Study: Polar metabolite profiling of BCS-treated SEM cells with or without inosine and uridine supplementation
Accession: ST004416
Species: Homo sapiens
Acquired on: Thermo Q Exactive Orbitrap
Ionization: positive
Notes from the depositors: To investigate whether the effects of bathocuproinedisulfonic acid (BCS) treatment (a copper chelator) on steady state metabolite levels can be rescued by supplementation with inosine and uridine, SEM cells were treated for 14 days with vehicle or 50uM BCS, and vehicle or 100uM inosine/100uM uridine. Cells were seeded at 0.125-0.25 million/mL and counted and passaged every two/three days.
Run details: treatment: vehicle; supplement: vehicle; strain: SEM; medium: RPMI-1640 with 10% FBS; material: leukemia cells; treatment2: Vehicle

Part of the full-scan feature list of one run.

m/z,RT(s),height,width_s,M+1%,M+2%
338.049,466,5.3e6,18,-,-
210.061,466,5.2e6,16,8,-
177.039,466,4.9e6,11,7,37
709.071,466,4.3e6,18,9,-
189.037,466,3.1e6,10,-,-
719.056,466,2.0e6,18,-,-
156.029,466,1.9e6,17,-,-
122.096,466,1.9e6,92,-,-
391.052,466,1.5e6,17,-,-
129.018,466,1.5e6,14,-,-
393.102,466,1.5e6,15,20,-
141.018,466,1.3e6,13,-,-
214.091,466,1.2e6,25,-,-
335.081,466,1.1e6,20,-,-
174.040,467,2.2e7,14,7,-
148.060,467,6.1e6,13,-,-
332.561,467,5.5e6,10,35,-
319.063,467,2.4e6,17,15,-
146.045,467,2.4e6,18,-,-
296.097,467,1.6e6,15,14,-
185.056,467,1.4e6,15,-,-
203.066,469,7.7e6,13,8,-
213.098,469,2.0e6,24,-,-
280.102,469,1.4e6,21,-,-
123.055,469,1.2e6,24,-,-
170.058,470,4.7e7,9,4,1
333.086,470,2.6e7,23,12,2
90.055,470,1.5e7,16,4,-
348.070,470,7.4e6,13,13,-
336.089,470,5.8e6,23,-,-
94.062,470,4.6e6,6,-,-
232.042,470,4.4e6,21,-,-
209.077,470,2.8e6,23,7,-
347.058,470,1.5e6,22,-,-
249.108,470,1.3e6,26,-,-
191.066,470,1.2e6,23,-,-
136.062,470,1.0e6,28,-,-
148.060,471,7.1e6,7,7,-
131.118,471,2.1e6,36,-,-
146.092,471,1.2e6,18,-,-
131.053,472,7.8e6,5,-,-
94.062,474,3.0e6,6,-,-
84.044,477,1.2e7,8,-,-
171.076,478,6.1e6,8,-,-
101.071,478,5.4e6,13,-,-
147.070,478,1.5e6,9,-,-
130.045,478,1.3e6,8,-,-
664.115,479,9.2e6,17,23,-
169.058,480,1.6e6,9,-,-
437.092,483,1.8e6,22,24,-
130.055,485,3.3e6,25,-,-
147.076,486,3.5e8,26,6,1
131.053,486,2.2e7,21,3,1
148.004,486,1.1e6,19,-,-
130.050,487,3.9e8,28,6,1
84.044,487,2.0e7,10,5,-
90.055,487,2.2e6,6,-,-
101.071,488,6.4e6,13,-,-
147.071,488,2.2e6,23,-,-
126.022,489,5.2e7,16,2,4
171.076,489,9.4e6,18,9,-
110.027,489,3.6e6,11,-,-
130.045,489,3.1e6,17,-,-
148.073,489,2.9e6,22,-,-
251.036,489,2.5e6,11,-,-
147.123,489,1.3e6,18,-,-
167.048,489,1.1e6,10,-,-
147.028,489,1.1e6,13,-,-
266.086,490,1.1e6,17,12,-
130.054,492,2.4e6,16,-,-
101.071,493,5.8e6,11,5,-
144.982,493,2.1e6,22,-,-
130.010,493,1.6e6,11,-,-
147.029,493,1.5e6,5,-,-
90.055,494,3.2e6,17,5,-
368.081,494,2.8e6,15,-,-
394.078,494,2.1e6,17,10,-
410.073,494,2.0e6,18,16,-
130.045,495,2.2e6,24,-,-
537.041,495,1.2e6,18,26,-
130.056,496,1.5e6,23,-,-
141.018,497,8.8e6,10,8,-
177.039,498,3.3e7,18,7,1
129.018,498,4.7e6,18,-,-
95.013,498,3.4e6,19,9,-
232.042,498,1.5e6,19,-,-
210.061,498,1.5e6,21,-,-
276.071,498,1.3e6,17,18,-
190.071,498,1.2e6,11,-,-
361.056,500,1.1e7,19,13,-
199.021,500,4.5e6,16,9,-
378.083,500,4.0e6,21,19,-
194.066,500,3.5e6,19,7,-
360.060,500,3.0e6,21,-,-
334.089,500,2.6e6,21,-,-
382.042,500,1.8e6,16,-,-
191.066,500,1.2e6,19,-,-
383.038,501,6.8e6,17,15,4
233.076,501,6.4e6,15,9,-
116.034,502,2.3e6,8,-,-
